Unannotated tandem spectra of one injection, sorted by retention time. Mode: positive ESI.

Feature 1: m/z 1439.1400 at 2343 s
strong (>30%): 705.6286 706.5986 707.6023 732.5525 733.5607 734.5690 916.6465 917.6497
medium (5-30%): 746.6880 747.5728 915.6469
weak (<5%): 720.6531 721.5793 748.6625 889.5166 1380.0149

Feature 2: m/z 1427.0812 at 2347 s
strong (>30%): 705.7012 706.6643 707.6277 720.6076 721.5704 722.6641 904.7219 905.7070
medium (5-30%): 734.6974 735.6161 736.7382 903.7037 1368.1801
weak (<5%): 824.7694 845.2498 906.5521

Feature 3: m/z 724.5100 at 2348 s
strong (>30%): 360.2634 364.2646 365.2537 366.2689 706.5527
medium (5-30%): 359.2626 361.2643 668.4014
weak (<5%): 583.5244

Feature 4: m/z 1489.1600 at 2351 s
strong (>30%): 705.6132 784.5885 967.6414
medium (5-30%): 783.6665 798.6525 966.7512
weak (<5%): 706.5585 782.6575

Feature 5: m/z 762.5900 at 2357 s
strong (>30%): 184.0726
medium (5-30%): 185.0763 186.0770

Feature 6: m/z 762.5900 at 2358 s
strong (>30%): 183.9920 577.5409
medium (5-30%): 184.9710 186.0076 621.4858 719.4719 744.6054
weak (<5%): 186.9510

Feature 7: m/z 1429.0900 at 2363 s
strong (>30%): 708.5964 709.6801 720.7641 722.3052 723.5303 904.7593 906.7379 1370.2216
medium (5-30%): 594.5491 706.5439 735.8502 736.6318 764.5237 835.6952 905.5693 907.8538 1369.1183

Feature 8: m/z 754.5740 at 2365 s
strong (>30%): 183.9980 695.4862
medium (5-30%): 571.4867 613.5495
weak (<5%): 599.5406 696.4121

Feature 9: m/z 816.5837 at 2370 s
strong (>30%): 184.0031
medium (5-30%): 550.3292 631.5874 675.5440

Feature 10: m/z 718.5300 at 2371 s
strong (>30%): 577.5092
medium (5-30%): 184.0128 556.5232 575.5245 576.5505
weak (<5%): 578.1517

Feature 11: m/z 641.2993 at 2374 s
strong (>30%): 267.2083 624.2126
medium (5-30%): 339.9649 585.4080
weak (<5%): 249.2786

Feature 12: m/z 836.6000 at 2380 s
strong (>30%): 184.0182 651.5480
medium (5-30%): 184.9874
weak (<5%): 186.0006

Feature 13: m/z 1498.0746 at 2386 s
strong (>30%): 690.6815 706.6021 707.6042 732.6794 740.6106 758.6124 766.6360 791.7354 792.6285 808.7129 975.7577
medium (5-30%): 705.6226 708.5173 714.6552 716.6351 784.5605 790.7260 793.6671 806.6674 974.6497 976.7697 1439.1443

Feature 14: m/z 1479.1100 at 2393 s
strong (>30%): 720.6039 721.5916 732.6646 733.5718 746.6047 747.6179 758.6008 759.6097
medium (5-30%): 734.6680 735.5840 760.6195 761.5881 772.6262 773.6064 904.7075 942.6681 1420.1591
weak (<5%): 903.6907 915.6942 916.8047 930.8467 941.7848

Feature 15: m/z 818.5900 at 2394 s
strong (>30%): 184.0224
medium (5-30%): 185.0097 550.3586 551.3586
weak (<5%): 186.0010 552.3388

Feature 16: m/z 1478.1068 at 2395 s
strong (>30%): 720.5549 732.5568 746.5623 758.5483
medium (5-30%): 734.5850 760.5796 772.5958 903.6133 941.6873 1419.1454
weak (<5%): 929.6010

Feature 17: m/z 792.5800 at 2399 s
strong (>30%): 184.0247 651.5577
medium (5-30%): 185.0200 551.3571
weak (<5%): 186.0313 550.3579 552.3746

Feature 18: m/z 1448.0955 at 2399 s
strong (>30%): 690.5601 758.5926
medium (5-30%): 704.6448 716.6219 732.6080 772.6090 941.6389
weak (<5%): 1389.0345

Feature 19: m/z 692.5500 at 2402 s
strong (>30%): 184.0114
medium (5-30%): 185.0133 186.0229
weak (<5%): 451.3726 452.3039 551.5130 636.4519

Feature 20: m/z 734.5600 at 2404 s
strong (>30%): 184.0211
medium (5-30%): 185.0023 186.0121

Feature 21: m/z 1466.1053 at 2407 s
strong (>30%): 720.5664 746.5726
medium (5-30%): 707.5598 732.5779 733.5723 734.6022 759.5889 760.5947 903.6846 929.7238 1407.1388
weak (<5%): 706.5677 747.6250 748.6039 758.6838

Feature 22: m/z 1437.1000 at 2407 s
strong (>30%): 690.5632 691.5486 746.5734 747.6021
medium (5-30%): 704.5439 705.5669 716.5381 717.6653 720.5844 721.5775 732.5966 760.6108 761.6030 874.6219 915.6337 929.7169 930.7347 1378.0676
weak (<5%): 873.6124 903.6874

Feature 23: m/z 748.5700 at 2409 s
strong (>30%): 184.0105
medium (5-30%): 185.0030 186.0009 359.2404 388.2258 390.2384 730.4985
weak (<5%): 364.2163

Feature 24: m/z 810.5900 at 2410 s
strong (>30%): 184.0089
medium (5-30%): 184.9884
weak (<5%): 528.2645

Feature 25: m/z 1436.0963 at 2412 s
strong (>30%): 690.5693 746.5875
medium (5-30%): 704.5865 716.5751 720.6304 760.6038 929.7438 1377.0717
weak (<5%): 873.6724

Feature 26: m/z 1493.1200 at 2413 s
strong (>30%): 746.6168 747.6027
medium (5-30%): 760.6061 761.6073 930.6732 1434.0466
weak (<5%): 721.6701 733.6472 734.5554 759.6387 772.6004 773.6803 929.6418

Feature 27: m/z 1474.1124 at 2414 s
strong (>30%): 690.5443 784.6057
medium (5-30%): 704.6841 716.6257 758.5452 783.6632 798.6215 967.7375 1415.1290
weak (<5%): 691.5646 772.6570 873.7059

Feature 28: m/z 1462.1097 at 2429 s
strong (>30%): 690.5790 716.6121 746.6182 772.6353
medium (5-30%): 704.6740 730.6133 760.6299 786.6464 929.6930 1403.1946
weak (<5%): 899.6301 955.7816

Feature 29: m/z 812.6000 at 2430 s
strong (>30%): 184.0218 627.5657
medium (5-30%): 184.9918 186.0063 671.5698 753.5017 769.6025
weak (<5%): 605.5743 794.6621

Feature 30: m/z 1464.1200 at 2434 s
strong (>30%): 692.5560 706.5638 716.6042 717.5739 718.5863 732.5789 746.5793 747.5977 748.6012 758.5367 772.6774
medium (5-30%): 690.5354 691.6186 705.6877 731.6992 760.5882 761.5724 773.6318 774.5752 929.7803 930.7324 1405.1477

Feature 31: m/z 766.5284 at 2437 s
strong (>30%): 184.0726
medium (5-30%): 339.2880 625.5167

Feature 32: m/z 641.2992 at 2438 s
strong (>30%): 267.2034 624.1966
medium (5-30%): 339.9771 585.4079
weak (<5%): 249.2495

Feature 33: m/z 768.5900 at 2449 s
strong (>30%): 184.0352 627.5797 709.5188
medium (5-30%): 185.0140 186.0204 527.3599 585.5248 625.5555 626.5790
weak (<5%): 528.3549

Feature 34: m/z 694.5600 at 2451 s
strong (>30%): 184.0725
medium (5-30%): 185.0762 186.0768

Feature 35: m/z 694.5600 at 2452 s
strong (>30%): 184.0288 185.0295
medium (5-30%): 186.0368 638.4482
weak (<5%): 637.4672

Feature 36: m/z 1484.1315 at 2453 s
strong (>30%): 692.5936 718.6375 792.6323
medium (5-30%): 706.5348 716.6144 717.6118 766.6191 767.6227 768.6461 793.6392 794.7452 806.6606 875.6774 975.7085 1425.1907
weak (<5%): 690.5525 691.5482 732.7104 780.6541

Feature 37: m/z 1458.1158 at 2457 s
strong (>30%): 692.5837 766.5995
medium (5-30%): 706.6080 716.5385 767.5402 780.5861 949.6326 1399.0621
weak (<5%): 690.7027 691.5657 742.5565 768.6685 875.7504

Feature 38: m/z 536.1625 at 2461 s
strong (>30%): 149.0443 281.0500 299.0605 344.9749
medium (5-30%): 167.0548 221.0834 223.0627 225.0421 239.0938 264.2674 341.0164 359.0269 415.0346
weak (<5%): 91.0572 283.0296 326.9641

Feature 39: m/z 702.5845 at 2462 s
strong (>30%): 184.0724 522.5216
medium (5-30%): 284.2940 302.3032 545.6707
weak (<5%): 121.0976 127.9841 230.0857 307.8533 341.1891 359.8359 515.5786

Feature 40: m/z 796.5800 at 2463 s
strong (>30%): 184.0487
medium (5-30%): 185.0165 736.5530 737.5527
weak (<5%): 186.0168 655.6192 753.5208

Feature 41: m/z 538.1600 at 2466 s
strong (>30%): 149.0442 281.0499 283.0471 299.0604 300.0609 301.0576 346.9726
medium (5-30%): 91.0572 150.0430 151.0410 167.0547 169.0512 221.0835 223.0678 225.0425 239.0937 264.2675 282.0504 344.9739 345.9753 361.0251 417.0319

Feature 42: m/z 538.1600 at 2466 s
strong (>30%): 505.1196 521.1439
medium (5-30%): 281.0310 282.0334 283.0296 504.1136 520.0715

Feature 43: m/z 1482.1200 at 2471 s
strong (>30%): 716.6020 766.6294
medium (5-30%): 690.5659 730.6267 780.6226 792.6416 899.6561 949.7358 1423.1313
weak (<5%): 692.6525 790.6218

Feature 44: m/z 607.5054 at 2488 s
strong (>30%): 279.2172 551.3300
medium (5-30%): 495.2752 589.5157
weak (<5%): 552.2508

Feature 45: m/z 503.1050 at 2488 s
strong (>30%): 149.0442 167.0547 281.0500 299.0605 344.9749 415.0345
medium (5-30%): 91.0572 221.0833 239.0938 326.9639 341.0163 359.0270
weak (<5%): 264.2678

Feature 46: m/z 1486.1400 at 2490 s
strong (>30%): 692.5686 693.5892 694.5551 718.5979 719.6080 720.5978 766.5911 767.5880 768.6064 793.6064 794.6086
medium (5-30%): 706.6609 733.5985 744.6689 769.5826 780.7307 781.6498 782.6650 792.6106 807.6307 951.6810 1427.2201

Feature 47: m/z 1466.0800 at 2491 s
strong (>30%): 692.6174 693.6227 718.6071 719.6060 720.6097 732.6478 733.6438 734.6364 746.5939 747.6765 748.6654 773.6409 774.6382
medium (5-30%): 694.6661 706.6202 707.5728 759.6274 760.6874 761.6554 772.7336 930.7166 1407.1982

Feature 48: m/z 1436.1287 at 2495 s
strong (>30%): 718.6096
medium (5-30%): 692.6090 716.7355 717.7488 719.6030 720.5725 732.6663 744.6274 746.6572 901.7455 1377.1404
weak (<5%): 733.5536

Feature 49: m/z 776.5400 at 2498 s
strong (>30%): 386.2564 390.2533 391.2579 392.2617
medium (5-30%): 385.2380 387.2643 591.5646 635.5358 758.5606

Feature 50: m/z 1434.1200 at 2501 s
strong (>30%): 716.5817 718.6124
medium (5-30%): 692.5685 717.5909 730.6210 732.6719 742.6125 899.6392 1375.1747
weak (<5%): 744.6472 901.6493

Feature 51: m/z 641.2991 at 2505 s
strong (>30%): 267.2053 585.4198 624.2537
medium (5-30%): 339.9824 529.3770 584.3314 623.6266
weak (<5%): 249.1915 303.1681 570.5320

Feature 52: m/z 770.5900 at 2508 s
strong (>30%): 184.0167 629.5415 727.4819
medium (5-30%): 185.0069 186.0175 386.2215 647.5149
weak (<5%): 505.2546

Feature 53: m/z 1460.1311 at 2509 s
strong (>30%): 692.5668 718.5857 742.5955 768.6238
medium (5-30%): 693.6064 716.5811 717.5833 732.5977 743.6413 744.6165 756.6601 782.6959 901.6364 925.6942 1401.1427
weak (<5%): 694.6901 706.5920 767.6110 951.6747

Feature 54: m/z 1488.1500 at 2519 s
strong (>30%): 718.5513 719.5918 720.5849 768.6008 769.6160 770.6048
medium (5-30%): 716.5930 732.6618 733.6665 734.6489 742.6630 743.6539 744.6283 745.6868 746.7013 772.5947 782.7291 783.6268 784.6240 796.6837 952.6290 1429.2062

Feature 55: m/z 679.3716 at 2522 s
strong (>30%): 321.9856 323.3011 662.2839
medium (5-30%): 305.3064 623.4186
weak (<5%): 184.0310

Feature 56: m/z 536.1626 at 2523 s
strong (>30%): 149.0443 281.0500 299.0605 415.0346 479.2689
medium (5-30%): 167.0547 221.0833 223.0627 239.0939 341.0159 344.9748 359.0269 480.2720
weak (<5%): 225.0423 403.2372 423.2072

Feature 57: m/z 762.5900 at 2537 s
strong (>30%): 184.0725
medium (5-30%): 185.0761 186.0768

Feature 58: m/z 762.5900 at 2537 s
strong (>30%): 184.0300
medium (5-30%): 185.0175 186.0241

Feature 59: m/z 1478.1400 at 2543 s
strong (>30%): 718.6158 760.6177
medium (5-30%): 732.6538 734.6009 744.6875 774.6910 943.7181 1419.1538
weak (<5%): 717.8491 719.5731 759.6449 761.5952 901.6808

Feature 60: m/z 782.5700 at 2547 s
strong (>30%): 184.0472 723.5330
medium (5-30%): 599.5405 641.5799
weak (<5%): 722.6448

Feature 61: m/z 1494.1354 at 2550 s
strong (>30%): 734.5851 760.5892
medium (5-30%): 748.5951 774.5607 943.7675 1435.0798
weak (<5%): 733.5769 761.5864 917.6522

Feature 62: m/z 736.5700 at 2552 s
strong (>30%): 184.0726
medium (5-30%): 185.0762 186.0770

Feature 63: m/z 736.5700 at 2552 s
strong (>30%): 184.0308
medium (5-30%): 185.0190 186.0196 359.2383 378.2540
weak (<5%): 718.5511

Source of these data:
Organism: Homo sapiens
MS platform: LTQ Orbitrap Velos
Preparation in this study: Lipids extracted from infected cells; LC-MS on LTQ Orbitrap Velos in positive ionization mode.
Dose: MOI 5
Time: 60 h post-infection
Treatment: mock infection
Method: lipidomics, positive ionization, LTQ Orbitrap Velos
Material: cells
Strain: 2B4
Data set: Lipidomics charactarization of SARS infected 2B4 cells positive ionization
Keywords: proteomics
Accession: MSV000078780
